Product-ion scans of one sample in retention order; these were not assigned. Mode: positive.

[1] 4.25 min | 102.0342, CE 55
very strong: 97.008 | medium: 78.998 | weak: 60.987

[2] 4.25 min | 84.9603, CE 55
very strong: 56.966,84.960 | medium: 71.953 | weak: 56.050

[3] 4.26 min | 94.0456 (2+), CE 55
very strong: 148.969 | strong: 67.055,91.002,121.958,130.958 | medium: 92.000,100.487,132.955,150.966,171.985

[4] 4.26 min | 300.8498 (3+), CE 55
very strong: 120.058,123.117 | strong: 81.071,84.081,99.045,130.065,145.050,202.108,203.571,244.948

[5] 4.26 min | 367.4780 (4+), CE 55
very strong: 202.108,331.090 | strong: 120.058,123.117,145.050,179.086 | medium: 143.094,159.065,216.123,349.100

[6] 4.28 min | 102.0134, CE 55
very strong: 97.008 | strong: 78.998 | medium: 60.987

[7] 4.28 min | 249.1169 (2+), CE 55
very strong: 161.065,163.028,207.054,233.070 | strong: 183.078,189.044,199.055,205.091,227.104,277.096

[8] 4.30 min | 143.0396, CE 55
very strong: 97.008,120.024 | strong: 78.998,138.034 | medium: 54.926,56.966,60.987,65.958,84.960

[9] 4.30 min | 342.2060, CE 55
very strong: 145.050,202.107 | strong: 123.117,216.123,229.155 | medium: 139.003,143.094,159.065,183.150,194.967

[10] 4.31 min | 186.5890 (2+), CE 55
very strong: 56.966,161.070 | strong: 70.066,86.097,152.065,165.139 | medium: 143.060,144.048,172.578,225.055

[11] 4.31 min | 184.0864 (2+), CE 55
very strong: 56.966,70.066,138.057 | strong: 84.960,86.097,91.055,138.128,160.052,169.057,174.985

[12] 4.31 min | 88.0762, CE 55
very strong: 88.076 | weak: 61.029,70.066

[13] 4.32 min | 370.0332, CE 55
very strong: 202.108 | strong: 145.050 | medium: 143.094,159.066,179.086,184.134,216.124,271.123,301.087,319.096

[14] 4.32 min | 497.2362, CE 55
very strong: 70.066 | strong: 163.028,233.070,304.863 | medium: 56.966,115.888,119.002,130.065,207.054,276.188

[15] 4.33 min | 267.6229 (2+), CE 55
very strong: 70.066,73.029,204.364,301.086 | strong: 56.966,86.097,120.081,160.052,193.134,223.087

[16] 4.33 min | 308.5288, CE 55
very strong: 202.108 | strong: 145.050,216.123 | medium: 143.094,159.065 | weak: 211.018,250.071,270.032

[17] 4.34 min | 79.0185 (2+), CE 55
very strong: 97.008 | strong: 56.966 | medium: 76.516,120.024 | weak: 60.987,67.511,79.019,85.521,88.024,95.050

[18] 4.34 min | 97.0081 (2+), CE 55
very strong: 56.966 | medium: 55.935,97.008 | weak: 55.055,67.453,67.953,68.453,69.034,70.066,162.418

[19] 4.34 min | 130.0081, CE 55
very strong: 97.008 | medium: 78.998,120.024 | weak: 60.987,102.014

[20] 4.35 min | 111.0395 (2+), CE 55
very strong: 68.953 | strong: 70.943,86.993,88.953,96.531,100.025,105.004,106.005 | medium: 55.055,207.048

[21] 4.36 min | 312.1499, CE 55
very strong: 160.055 | strong: 158.039,179.086,269.108,289.134 | medium: 178.078,180.089,225.118,243.129,271.123

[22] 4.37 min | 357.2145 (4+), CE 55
very strong: 145.050,159.065,202.108,216.123 | strong: 99.045,114.566,123.117,143.094 | medium: 102.092,115.039

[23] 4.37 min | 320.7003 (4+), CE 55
very strong: 202.108,208.055,287.145 | strong: 123.117,143.094,145.050,193.134,216.123,269.135,297.130

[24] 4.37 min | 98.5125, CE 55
very strong: 56.966 | strong: 68.953 | weak: 56.943,67.953,70.066,71.050,72.938,81.071,87.005,90.948

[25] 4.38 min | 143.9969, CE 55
very strong: 97.008,121.967 | strong: 62.930,78.998,84.960,120.024,138.034 | medium: 55.087

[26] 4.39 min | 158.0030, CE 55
very strong: 97.008 | strong: 78.998,106.992,125.003 | weak: 60.987,120.024,130.008,148.019

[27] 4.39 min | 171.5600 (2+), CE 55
very strong: 97.008 | strong: 56.966,72.045,89.072,120.024,138.057,144.081 | medium: 91.055,130.008,148.019

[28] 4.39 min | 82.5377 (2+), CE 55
very strong: 71.030 | strong: 56.966,80.035 | medium: 67.511,72.029,82.538,100.025 | weak: 55.055,71.530,76.516

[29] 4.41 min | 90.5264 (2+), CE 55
very strong: 68.953 | strong: 56.966,113.964 | medium: 65.039,71.171,72.938,76.516,87.005,115.965,131.975

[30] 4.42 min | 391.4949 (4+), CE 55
very strong: 149.023 | strong: 123.117,145.050,202.108 | medium: 114.566,143.094,159.065,204.996,216.123,304.873

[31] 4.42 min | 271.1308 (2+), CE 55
very strong: 160.055 | strong: 155.900,163.028,207.054 | medium: 70.066,158.039,233.070,243.128,269.108,285.112

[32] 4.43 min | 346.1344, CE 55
very strong: 160.055,277.113,323.118 | strong: 305.108 | medium: 159.047,259.102,295.124,346.134 | weak: 164.050,183.071

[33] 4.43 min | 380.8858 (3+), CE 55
very strong: 145.050,202.107 | strong: 81.071,84.081,99.045,114.565,123.117,159.065,216.123 | medium: 102.092

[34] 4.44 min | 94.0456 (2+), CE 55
very strong: 148.969 | strong: 67.055,91.002,121.958,130.959 | medium: 91.055,102.510,123.955,150.966,171.985

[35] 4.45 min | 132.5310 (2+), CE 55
very strong: 86.097,97.008,104.908,122.019 | strong: 99.004,105.070,203.197 | medium: 82.929,117.058,123.955

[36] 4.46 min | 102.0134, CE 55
very strong: 97.008 | strong: 78.998 | medium: 60.987 | weak: 102.014

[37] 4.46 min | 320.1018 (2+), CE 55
very strong: 208.055,287.145 | strong: 81.071,99.045,123.117,145.050,193.134,202.108,269.135,286.986

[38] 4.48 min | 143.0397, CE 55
very strong: 97.008,120.024 | strong: 78.998,138.034 | medium: 60.987,77.925,102.130 | weak: 65.964

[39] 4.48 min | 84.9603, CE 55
very strong: 56.966,84.960 | medium: 71.953 | weak: 56.050,67.055

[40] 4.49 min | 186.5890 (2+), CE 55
very strong: 56.966,165.139 | strong: 70.066,86.097,152.065,161.070 | medium: 88.022,144.048,163.573,225.054

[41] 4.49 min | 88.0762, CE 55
very strong: 88.076 | weak: 51.970,63.088,67.952,70.066,80.873

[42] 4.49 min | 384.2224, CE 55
very strong: 84.081,145.050 | strong: 60.975,70.066,81.071,86.097,130.065,132.903,192.978,202.108

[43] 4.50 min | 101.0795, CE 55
very strong: 97.008 | strong: 78.998 | medium: 58.030,101.079 | weak: 60.987,69.034

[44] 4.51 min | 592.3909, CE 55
very strong: 89.060,304.868 | strong: 70.066,73.029,290.719 | medium: 70.999,83.104,88.059,184.985,426.956

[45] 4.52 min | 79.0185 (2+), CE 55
very strong: 97.008 | strong: 56.966 | medium: 120.024 | weak: 58.505,60.987,67.511,76.516,85.521,88.024,95.050

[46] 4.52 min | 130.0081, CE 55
very strong: 97.008 | medium: 78.998,120.024 | weak: 60.987,102.014

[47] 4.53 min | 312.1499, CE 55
very strong: 160.055,179.086 | strong: 158.039,178.078,269.108 | medium: 72.082,180.089,243.129,271.123,289.134

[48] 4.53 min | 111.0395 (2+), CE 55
very strong: 105.004 | strong: 68.953,86.993,96.531,100.025,205.196 | medium: 70.943,105.537,106.005,107.001

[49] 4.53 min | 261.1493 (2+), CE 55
very strong: 120.058 | strong: 120.081 | medium: 81.071,122.055,123.117,136.076,202.360 | weak: 70.066,80.027,114.055

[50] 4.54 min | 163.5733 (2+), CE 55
very strong: 56.966,116.967,133.029,135.044,139.982 | strong: 70.066,91.055,95.050,121.958 | medium: 138.057

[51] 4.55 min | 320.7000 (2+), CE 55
very strong: 120.058,208.055 | strong: 81.071,84.081,123.117,145.050,193.134,202.107,287.145 | medium: 269.135

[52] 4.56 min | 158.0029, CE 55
very strong: 97.008 | strong: 78.998,106.992,125.003 | weak: 60.987,120.024,130.008,148.019

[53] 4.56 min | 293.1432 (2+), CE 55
very strong: 160.055,163.028,207.054 | strong: 56.966,81.071,84.081,145.050,161.065,233.070,251.081

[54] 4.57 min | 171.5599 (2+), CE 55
very strong: 97.008 | strong: 56.966,72.045,89.072,91.055,120.024,138.057,144.081,160.052 | medium: 78.998

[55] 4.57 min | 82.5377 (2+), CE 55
very strong: 71.030 | strong: 56.966,80.035 | medium: 67.511,72.029,76.516,82.538,100.025 | weak: 55.055,71.530

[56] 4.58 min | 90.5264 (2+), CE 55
very strong: 68.953 | strong: 56.966,113.964 | medium: 63.436,65.039,65.926,67.511,68.589,71.464,87.005

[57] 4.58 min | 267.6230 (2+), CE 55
very strong: 301.086 | strong: 70.066,138.057,160.052,193.134,202.234,304.870,319.096 | medium: 73.029,211.144

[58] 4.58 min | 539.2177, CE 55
very strong: 301.086 | strong: 319.097 | medium: 70.066,179.086,324.102 | weak: 84.960,154.017,177.022,302.089,342.113

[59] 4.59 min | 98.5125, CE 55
very strong: 56.966 | strong: 68.953 | weak: 70.066,72.938,74.976,81.071,87.005,90.948

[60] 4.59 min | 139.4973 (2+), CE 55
very strong: 116.967,174.985 | strong: 67.055,69.034,73.029,93.070,94.066,116.972,206.228,206.238

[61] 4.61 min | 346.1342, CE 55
very strong: 160.055,277.113,323.118 | strong: 305.108 | medium: 159.047,259.102,295.123,346.134 | weak: 164.050,183.071

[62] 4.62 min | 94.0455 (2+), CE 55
very strong: 148.969 | strong: 67.055,91.002,121.958,130.958 | medium: 91.055,123.955,132.955,150.966,171.985

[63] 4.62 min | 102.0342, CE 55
very strong: 97.008 | medium: 60.987,78.998

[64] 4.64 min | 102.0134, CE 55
very strong: 97.008 | medium: 60.987,78.998 | weak: 102.014

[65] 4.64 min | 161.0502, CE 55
very strong: 138.034 | medium: 97.008,161.050 | weak: 56.966,86.097,91.055,118.065,120.024,120.081,132.081

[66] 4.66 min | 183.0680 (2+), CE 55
very strong: 56.966,138.057,160.052 | strong: 70.066,91.055,129.052,154.908,169.057 | medium: 130.065,149.565

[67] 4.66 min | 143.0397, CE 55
very strong: 120.024 | strong: 97.008,138.034 | medium: 60.954,65.966,78.998

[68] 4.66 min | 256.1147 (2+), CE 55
very strong: 232.922 | medium: 69.071,70.066,86.097,97.008,125.003,130.123,138.034,144.081,189.016

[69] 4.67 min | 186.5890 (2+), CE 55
very strong: 56.966,165.139 | strong: 70.066,86.097,144.048,152.065,161.070,181.065 | medium: 88.022,163.573

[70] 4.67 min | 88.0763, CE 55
very strong: 88.076 | weak: 70.066

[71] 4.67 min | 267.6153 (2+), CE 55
very strong: 70.066,72.081,301.086 | strong: 56.966,73.029,138.035,138.057,160.052,193.134,319.097

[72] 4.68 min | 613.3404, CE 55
very strong: 207.821,613.339 | strong: 67.914,70.066,76.988,130.065,309.051,375.001,375.764,513.832

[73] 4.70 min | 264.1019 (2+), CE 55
very strong: 206.084 | strong: 70.066,120.081,247.087,301.086 | medium: 56.966,91.055,207.092,219.092,319.097

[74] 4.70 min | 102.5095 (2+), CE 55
very strong: 97.008 | strong: 78.998 | medium: 120.024 | weak: 60.987

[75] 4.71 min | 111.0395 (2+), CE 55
very strong: 68.953,105.004 | strong: 55.055,86.993,96.531,100.025,105.537,106.004,206.144 | medium: 69.071

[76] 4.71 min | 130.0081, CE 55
very strong: 97.008 | medium: 78.998,120.024 | weak: 60.987,102.013,103.055

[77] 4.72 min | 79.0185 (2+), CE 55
very strong: 97.008 | strong: 56.966 | medium: 120.024 | weak: 60.987,67.511,68.397,76.516,85.521,95.050,102.014

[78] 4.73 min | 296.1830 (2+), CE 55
very strong: 73.029,84.960,89.060,203.459 | strong: 70.066,121.065,136.076,166.029,304.869 | medium: 138.034

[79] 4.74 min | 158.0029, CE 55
very strong: 97.008 | strong: 78.998,106.992,125.003 | weak: 60.987,120.024,130.008,148.018

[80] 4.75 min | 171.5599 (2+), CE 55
very strong: 97.008,144.081 | strong: 56.966,72.045,120.024,138.057,160.052 | medium: 78.998,89.072,91.055

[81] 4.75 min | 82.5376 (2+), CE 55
very strong: 71.030 | strong: 56.966,82.538 | medium: 71.530,80.035,100.025 | weak: 55.055,67.511,72.029,76.516

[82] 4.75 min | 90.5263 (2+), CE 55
very strong: 68.953 | strong: 56.966,113.964 | medium: 65.039,65.863,65.881,65.904,74.323,131.975,155.833

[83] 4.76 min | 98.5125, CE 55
very strong: 56.966 | strong: 68.953 | weak: 70.066,71.050,72.938,81.070,87.005

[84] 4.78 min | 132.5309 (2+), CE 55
very strong: 97.008,104.908,122.020 | strong: 86.097,99.004,105.070 | medium: 82.929,117.058,120.024,150.913

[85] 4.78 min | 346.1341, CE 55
very strong: 160.055,323.118 | strong: 277.113,305.108 | medium: 159.047,259.102,295.124,346.135 | weak: 183.071,324.122

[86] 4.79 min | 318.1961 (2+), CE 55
very strong: 130.065 | strong: 70.066,73.029,89.060,203.902,304.873 | medium: 81.070,86.097,170.060,202.108

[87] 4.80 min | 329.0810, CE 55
very strong: 301.086 | strong: 319.097 | medium: 84.960,154.018,172.028,177.022,324.102 | weak: 56.966,246.080,283.075

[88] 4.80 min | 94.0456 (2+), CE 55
very strong: 148.969 | strong: 91.002,121.958,130.958 | medium: 67.055,92.000,123.955,132.955,150.966,171.985

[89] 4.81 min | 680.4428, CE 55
very strong: 89.060 | strong: 70.066,157.030,209.030,264.305 | medium: 116.895

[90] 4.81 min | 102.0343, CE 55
very strong: 97.008 | medium: 78.998 | weak: 60.987

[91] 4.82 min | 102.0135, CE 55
very strong: 97.008 | strong: 78.998 | medium: 60.987 | weak: 102.014

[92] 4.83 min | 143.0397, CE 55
very strong: 97.008,120.024 | strong: 78.998,138.034 | medium: 60.987,102.014 | weak: 58.971,106.883,143.040

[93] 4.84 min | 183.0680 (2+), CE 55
very strong: 56.966,138.057,160.052 | strong: 70.066,91.055,129.052,154.908,169.057,171.560 | medium: 149.565

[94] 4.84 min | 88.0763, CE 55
very strong: 88.076 | weak: 59.943,68.071,70.066,75.883,81.935

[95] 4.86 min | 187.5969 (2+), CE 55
very strong: 118.066,146.060 | strong: 56.966,86.097,88.022,144.081,170.060,178.065 | medium: 91.055,97.008

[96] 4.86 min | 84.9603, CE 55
very strong: 56.966,84.960 | medium: 71.953 | weak: 56.050,67.055,74.976

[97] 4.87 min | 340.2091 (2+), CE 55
very strong: 70.066,73.029,89.060,179.086 | strong: 84.081,99.045,123.117,145.050,206.663,304.873

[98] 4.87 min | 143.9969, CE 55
very strong: 97.008,120.024,121.966 | strong: 62.930,84.960,138.034 | medium: 52.939,56.966,78.998,121.027

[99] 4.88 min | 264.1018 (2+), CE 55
very strong: 301.086 | strong: 70.066,91.055,120.081,138.057,160.052,319.097 | medium: 56.966,154.074,206.084

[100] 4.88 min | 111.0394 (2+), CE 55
very strong: 68.953,105.004 | strong: 96.531,100.025,105.537,205.437 | medium: 68.998,86.993,88.953,106.004

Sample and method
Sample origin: Bacteroides thetaiotaomicron
Mass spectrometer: Thermo Q-Exactive HF
Preparation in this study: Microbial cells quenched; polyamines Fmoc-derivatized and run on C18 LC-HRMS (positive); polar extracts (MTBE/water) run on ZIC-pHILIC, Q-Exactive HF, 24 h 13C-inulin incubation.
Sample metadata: time: 24 h; material: microbial cells; strain: ATCC 29148; method: Fmoc-derivatization-LC-HRMS; treatment: 13C-labelled inulin tracer
Title: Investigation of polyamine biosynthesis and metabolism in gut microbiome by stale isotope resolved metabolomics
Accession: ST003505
